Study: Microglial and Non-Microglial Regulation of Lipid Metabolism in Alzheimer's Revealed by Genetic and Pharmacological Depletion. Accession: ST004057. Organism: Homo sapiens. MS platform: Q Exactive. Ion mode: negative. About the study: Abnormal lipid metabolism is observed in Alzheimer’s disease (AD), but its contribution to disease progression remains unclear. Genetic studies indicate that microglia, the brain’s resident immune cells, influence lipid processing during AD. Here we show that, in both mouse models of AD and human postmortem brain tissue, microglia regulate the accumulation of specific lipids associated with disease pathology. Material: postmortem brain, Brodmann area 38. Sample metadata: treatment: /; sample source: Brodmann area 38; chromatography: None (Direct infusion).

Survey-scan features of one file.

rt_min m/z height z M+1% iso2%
1.18 874.645 7.0e4 - - -
1.18 776.935 7.0e4 - - -
1.18 664.341 5.6e4 - - -
1.18 787.946 5.6e4 - - -
1.18 665.561 5.1e4 - - -
1.19 782.490 9.8e4 - - -
1.19 769.528 8.9e4 - - -
1.19 724.521 8.7e4 - - -
1.19 673.388 7.4e4 - - -
1.19 604.357 7.0e4 - - -
1.19 794.525 8.8e4 - - -
1.19 701.488 7.6e4 - - -
1.19 891.596 6.3e4 - - -
1.20 854.490 5.2e4 - - -
1.24 827.556 1.1e5 - - -
1.24 814.588 9.5e4 - - -
1.24 864.643 7.6e4 - - -
1.24 563.499 6.3e4 - - -
1.24 915.490 5.0e4 - - -
1.25 858.651 8.5e4 - - -
1.25 846.632 7.8e4 - - -
1.25 819.578 7.7e4 - - -
1.25 723.510 5.5e4 - - -
1.26 729.009 6.1e4 - - -
1.26 846.652 7.9e4 - - -
1.26 720.853 7.5e4 - - -
1.26 682.440 6.8e4 - - -
1.26 899.557 6.5e4 - - -
1.26 629.541 6.5e4 - - -
1.26 659.940 6.4e4 - - -
1.26 792.523 5.7e4 - - -
1.26 795.436 4.6e4 - - -
1.28 820.540 6.5e4 - - -
1.28 968.935 6.0e4 - - -
1.29 921.842 1.1e5 - - -
1.29 587.366 1.0e5 - - -
1.29 802.510 9.4e4 - - -
1.29 609.944 8.0e4 - - -
1.29 815.592 7.2e4 - - -
1.29 826.509 6.0e4 - - -
1.29 651.401 6.0e4 - - -
1.29 938.824 5.9e4 - - -
1.30 581.366 6.7e4 - - -
1.31 785.510 1.1e5 - - -
1.31 678.459 1.1e5 - - -
1.31 746.527 1.0e5 - - -
1.31 794.498 5.1e4 - - -
1.31 797.509 4.6e4 - - -
1.32 880.505 1.0e5 - - -
1.32 788.586 9.7e4 - - -
1.32 562.515 8.6e4 - - -
1.32 745.514 8.1e4 - - -
1.32 565.533 7.7e4 - - -
1.32 906.651 7.7e4 - - -
1.32 908.529 7.1e4 - - -
1.32 700.410 7.0e4 - - -
1.32 891.596 5.7e4 - - -
1.32 867.511 4.9e4 - - -
1.33 752.506 9.2e4 - - -
1.33 992.915 8.6e4 - - -
1.33 828.453 6.0e4 - - -
1.33 551.901 6.0e4 - - -
1.33 565.514 1.0e5 - - -
1.33 698.506 7.7e4 - - -
1.33 647.459 7.7e4 - - -
1.33 876.928 6.1e4 - - -
1.34 823.560 7.6e4 - - -
1.34 565.277 6.6e4 - - -
1.34 567.530 6.4e4 - - -
1.34 723.490 6.1e4 - - -
1.34 801.557 3.9e4 - - -
1.35 781.513 1.0e5 - - -
1.35 874.646 8.9e4 - - -
1.35 825.658 7.4e4 - - -
1.35 858.462 7.1e4 - - -
1.35 834.614 7.0e4 - - -
1.35 680.568 6.2e4 - - -
1.35 603.266 4.7e4 - - -
1.35 645.444 4.6e4 - - -
1.35 723.257 4.3e4 - - -
1.36 743.536 9.5e4 - - -
1.36 749.473 9.5e4 - - -
1.36 701.488 9.0e4 2 66 -
1.36 604.357 6.8e4 - - -
1.36 582.278 6.1e4 - - -
1.36 697.603 4.6e4 - - -
1.38 802.512 4.8e4 - - -
1.42 747.490 1.0e5 - - -
1.42 823.575 8.8e4 - - -
1.42 726.940 7.7e4 - - -
1.42 870.939 7.4e4 - - -
1.42 768.541 7.4e4 - - -
1.42 872.666 6.8e4 - - -
1.42 867.509 6.7e4 - - -
1.42 873.633 6.5e4 - - -
1.42 691.522 5.9e4 - - -
1.42 916.844 5.6e4 - - -
1.42 817.529 5.2e4 - - -
1.42 799.541 4.8e4 - - -
1.43 960.926 8.8e4 - - -
1.43 770.563 6.4e4 - - -
1.46 831.588 7.3e4 - - -
1.46 664.342 6.6e4 - - -
1.46 918.825 6.0e4 - - -
1.46 742.933 5.6e4 - - -
1.46 938.824 5.1e4 - - -
1.46 764.004 5.0e4 - - -
1.46 692.936 4.6e4 - - -
1.47 617.365 9.6e4 - - -
1.47 559.947 8.5e4 - - -
1.48 958.783 6.5e4 - - -
1.48 794.499 6.3e4 - - -
1.48 741.011 5.5e4 - - -
1.48 893.635 4.7e4 - - -
1.49 696.599 1.0e5 - - -
1.49 788.772 9.6e4 - - -
1.49 759.511 9.5e4 - - -
1.49 788.488 9.4e4 - - -
1.49 804.560 8.9e4 - - -
1.49 874.646 8.4e4 - - -
1.49 788.297 8.2e4 - - -
1.49 766.564 7.4e4 - - -
1.49 899.649 6.8e4 - - -
1.49 943.797 6.7e4 - - -
1.49 660.547 6.0e4 - - -
1.49 789.133 5.6e4 - - -
1.49 847.562 5.5e4 - - -
1.51 756.375 8.4e4 - - -
1.51 855.587 5.6e4 - - -
1.51 906.651 5.4e4 - - -
1.52 970.930 9.4e4 - - -
1.52 660.948 7.9e4 - - -
1.52 823.560 7.1e4 - - -
1.52 864.642 6.3e4 - - -
1.52 810.938 6.2e4 - - -
1.52 876.928 6.0e4 - - -
1.52 802.513 5.3e4 - - -
1.52 563.499 5.2e4 - - -
1.53 760.543 7.6e4 - - -
1.53 592.860 7.2e4 - - -
1.53 878.621 6.3e4 - - -
1.53 769.527 9.4e4 - - -
1.53 827.673 9.2e4 - - -
1.53 814.588 8.8e4 - - -
1.53 629.485 8.3e4 - - -
1.53 723.510 7.8e4 - - -
1.53 710.615 6.7e4 - - -
1.53 873.537 6.2e4 - - -
1.53 809.663 6.0e4 - - -
1.53 873.633 5.7e4 - - -
1.54 921.842 1.0e5 - - -
1.54 844.555 9.4e4 - - -
1.54 745.515 8.5e4 - - -
1.54 876.662 6.7e4 - - -
1.54 792.523 5.1e4 - - -
1.55 819.530 9.7e4 - - -
1.55 607.467 7.0e4 - - -
1.55 856.502 6.9e4 - - -
1.56 880.505 7.9e4 - - -
1.56 936.929 7.4e4 - - -
1.56 825.658 6.4e4 - - -
1.56 819.578 5.6e4 - - -
1.56 731.498 5.1e4 - - -
1.56 891.596 4.4e4 - - -
1.57 581.366 1.0e5 - - -
1.57 698.966 1.0e5 - - -
1.57 899.556 8.8e4 - - -
1.57 759.495 8.4e4 - - -
1.57 826.509 7.5e4 - - -
1.57 893.529 5.5e4 - - -
1.57 797.510 4.0e4 - - -
1.58 974.822 7.4e4 - - -
1.58 721.331 6.8e4 - - -
1.58 710.945 5.0e4 - - -
1.58 665.567 4.8e4 - - -
1.59 782.490 8.2e4 - - -
1.59 776.936 6.1e4 - - -
1.59 895.614 5.8e4 - - -
1.60 617.365 7.2e4 - - -
1.60 938.825 7.0e4 - - -
1.60 870.938 4.6e4 - - -
1.60 781.512 8.9e4 - - -
1.61 551.185 1.0e5 - - -
1.61 580.267 8.9e4 - - -
1.61 647.459 7.1e4 - - -
1.61 565.277 4.7e4 - - -
1.61 842.497 4.5e4 - - -
1.62 858.651 8.8e4 - - -
1.62 821.546 8.7e4 - - -
1.62 719.481 8.5e4 - - -
1.62 936.663 8.2e4 - - -
1.62 788.488 7.6e4 - - -
1.62 889.554 7.4e4 - - -
1.62 864.604 7.3e4 - - -
1.62 862.628 7.2e4 - - -
1.62 850.515 7.2e4 - - -
1.62 846.633 6.6e4 - - -
1.62 942.918 5.9e4 - - -
1.62 686.896 5.8e4 - - -
1.63 831.588 7.6e4 - - -
1.64 741.377 1.0e5 - - -
1.64 723.489 8.8e4 - - -
1.64 899.649 5.6e4 - - -
1.65 918.825 8.9e4 - - -
1.65 823.560 7.1e4 - - -
1.65 731.499 5.5e4 - - -
1.66 736.434 9.8e4 - - -
1.66 559.467 7.1e4 - - -
1.66 764.004 7.0e4 - - -
1.66 893.635 5.5e4 - - -
1.66 854.491 4.9e4 - - -
1.67 700.980 9.3e4 - - -
1.67 580.267 5.4e4 - - -
1.67 799.560 5.2e4 - - -
1.69 682.440 4.7e4 - - -
1.70 604.357 6.7e4 - - -
1.70 550.894 4.4e4 - - -
1.71 582.450 1.0e5 - - -
1.71 887.471 9.0e4 - - -
1.71 562.514 8.6e4 - - -
1.71 858.615 8.3e4 - - -
1.71 583.452 7.7e4 - - -
1.71 916.609 7.1e4 - - -
1.71 776.935 6.8e4 - - -
1.71 848.570 6.4e4 - - -
1.71 857.602 5.1e4 - - -
1.72 595.381 1.0e5 - - -
1.72 588.488 8.8e4 - - -
1.72 607.381 8.1e4 - - -
1.72 585.483 7.8e4 - - -
1.72 780.584 7.5e4 - - -
1.72 761.546 7.3e4 - - -
1.72 747.529 7.0e4 - - -
1.72 819.577 6.7e4 - - -
1.72 858.462 6.3e4 - - -
1.72 680.568 6.0e4 - - -
1.72 657.517 5.2e4 - - -
1.73 729.556 1.0e5 - - -
1.73 749.472 9.7e4 - - -
1.73 824.571 9.4e4 - - -
1.73 766.563 9.3e4 - - -
1.73 745.551 8.7e4 - - -
1.73 901.536 7.8e4 - - -
1.73 794.524 7.6e4 - - -
1.73 812.654 6.9e4 - - -
1.73 936.662 6.9e4 - - -
1.73 899.557 5.6e4 - - -
1.73 958.784 5.5e4 - - -
1.73 630.372 4.9e4 - - -
1.73 801.558 4.5e4 - - -
1.74 581.365 7.7e4 - - -
1.74 688.386 6.6e4 - - -
1.74 840.600 6.5e4 - - -
1.74 665.561 5.5e4 - - -
1.74 878.489 8.2e4 - - -
1.74 579.273 6.3e4 - - -
1.74 799.528 5.8e4 - - -
1.74 805.535 4.7e4 - - -
1.75 618.372 9.2e4 - - -
1.75 741.010 6.2e4 - - -
1.75 861.587 4.1e4 - - -
1.76 872.565 5.4e4 - - -
1.78 753.556 7.3e4 - - -
1.78 823.559 6.9e4 - - -
1.79 585.483 1.0e5 - - -
1.79 820.540 9.1e4 - - -
1.79 595.883 8.7e4 - - -
1.79 843.510 8.4e4 - - -
1.79 732.475 6.7e4 - - -
1.79 660.948 6.6e4 - - -
1.79 664.342 6.2e4 - - -
1.79 563.499 5.1e4 - - -
1.79 897.540 4.1e4 - - -
1.80 593.231 7.8e4 - - -
1.82 809.662 6.8e4 - - -
1.82 688.386 5.0e4 - - -
1.82 787.943 4.4e4 - - -
1.84 839.589 9.2e4 - - -
1.84 906.651 7.0e4 - - -
1.84 899.648 5.4e4 - - -
1.85 592.859 9.1e4 - - -
1.85 846.632 7.6e4 - - -
1.85 580.358 7.0e4 - - -
1.85 776.502 5.9e4 - - -
1.85 780.582 4.9e4 - - -
1.86 681.467 8.3e4 - - -
1.86 766.509 7.9e4 - - -
1.86 792.523 7.5e4 - - -
1.86 854.578 6.6e4 - - -
1.87 792.929 6.3e4 - - -
1.88 701.486 9.7e4 2 51 -
1.88 826.509 7.0e4 - - -
1.88 874.645 6.8e4 - - -
1.88 862.628 3.2e4 - - -
1.88 766.564 7.5e4 - - -
1.88 854.490 6.9e4 - - -
1.88 731.499 5.9e4 - - -
1.88 895.623 5.7e4 - - -
1.88 968.934 5.5e4 - - -
1.88 825.576 5.4e4 - - -
1.89 858.463 9.2e4 - - -
1.89 858.615 8.1e4 - - -
1.89 721.515 7.4e4 - - -
1.89 572.475 6.9e4 - - -
1.89 719.481 6.7e4 - - -
1.89 617.867 6.5e4 - - -
1.89 629.485 6.2e4 - - -
1.89 799.538 5.6e4 - - -
1.89 660.948 5.2e4 - - -
1.90 781.511 8.5e4 - - -
1.90 750.475 5.5e4 - - -
1.91 843.531 8.3e4 - - -
1.91 801.558 5.6e4 - - -
1.92 794.525 7.1e4 - - -
1.92 741.009 5.8e4 - - -
1.93 827.557 1.0e5 - - -
1.93 749.472 9.5e4 - - -
1.93 782.490 8.8e4 - - -
1.93 583.452 7.1e4 - - -
1.93 873.633 6.6e4 - - -
1.94 647.459 6.7e4 - - -
1.94 626.945 5.1e4 - - -
1.94 788.596 4.9e4 - - -
1.94 736.387 4.1e4 - - -
1.95 691.522 5.6e4 - - -
1.97 565.278 7.8e4 - - -
1.98 876.580 6.7e4 - - -
1.98 810.937 6.4e4 - - -
1.98 976.921 6.2e4 - - -
1.99 858.615 7.5e4 - - -
1.99 783.530 7.4e4 - - -
1.99 732.475 4.8e4 - - -
2.00 766.509 8.2e4 - - -
2.00 878.622 8.0e4 - - -
2.00 899.648 7.8e4 - - -
2.00 588.488 7.5e4 - - -
2.00 581.365 7.4e4 - - -
2.00 776.936 7.3e4 - - -
2.00 942.918 7.2e4 - - -
2.00 723.489 6.0e4 - - -
2.00 715.500 5.4e4 - - -
2.00 873.538 4.6e4 - - -
2.01 574.309 1.1e5 - - -
2.01 604.358 1.0e5 - - -
2.01 587.366 1.0e5 - - -
2.01 819.530 1.0e5 - - -
2.01 617.365 9.9e4 - - -
2.01 582.450 9.1e4 - - -
2.01 597.469 8.8e4 - - -
2.01 629.485 8.7e4 - - -
2.01 618.372 8.5e4 - - -
2.01 700.981 8.4e4 - - -
2.01 842.925 8.2e4 - - -
2.01 870.938 8.1e4 - - -
2.01 901.535 8.0e4 - - -
2.01 745.514 7.9e4 - - -
2.01 750.475 7.6e4 - - -
2.01 842.497 7.6e4 - - -
2.01 788.295 7.5e4 - - -
2.01 974.822 7.3e4 - - -
2.01 673.388 7.1e4 - - -
2.01 660.948 6.9e4 - - -
2.01 607.467 6.3e4 - - -
2.01 850.514 6.2e4 - - -
2.01 678.467 6.1e4 - - -
2.01 828.453 5.9e4 - - -
2.01 752.842 5.9e4 - - -
2.01 680.568 5.7e4 - - -
2.01 936.929 7.9e4 - - -
2.03 726.939 8.1e4 - - -
2.05 799.561 7.8e4 - - -
2.06 551.901 7.3e4 - - -
2.08 782.490 7.1e4 - - -
2.08 579.273 7.0e4 - - -
2.08 968.935 6.9e4 - - -
2.08 901.536 6.5e4 - - -
2.08 593.231 6.3e4 - - -
2.08 683.495 1.0e5 - - -
2.08 825.924 9.8e4 - - -
2.08 890.575 9.6e4 - - -
2.08 580.358 8.9e4 2 65 -
2.08 792.522 8.9e4 - - -
2.08 864.603 8.5e4 - - -
2.08 580.267 7.3e4 - - -
2.08 831.587 6.8e4 - - -
2.08 826.509 6.6e4 - - -
2.08 630.372 6.3e4 - - -
2.08 787.941 6.3e4 - - -
2.08 802.513 6.0e4 - - -
2.08 899.649 5.5e4 - - -
2.09 698.966 1.0e5 - - -
2.09 621.416 7.9e4 - - -
2.09 676.942 6.4e4 - - -
2.10 819.577 9.5e4 - - -
2.10 908.530 8.4e4 - - -
2.10 565.278 6.5e4 - - -
2.10 862.627 4.3e4 - - -
2.11 760.543 8.4e4 - - -
2.11 595.883 7.9e4 - - -
2.11 770.563 7.6e4 - - -
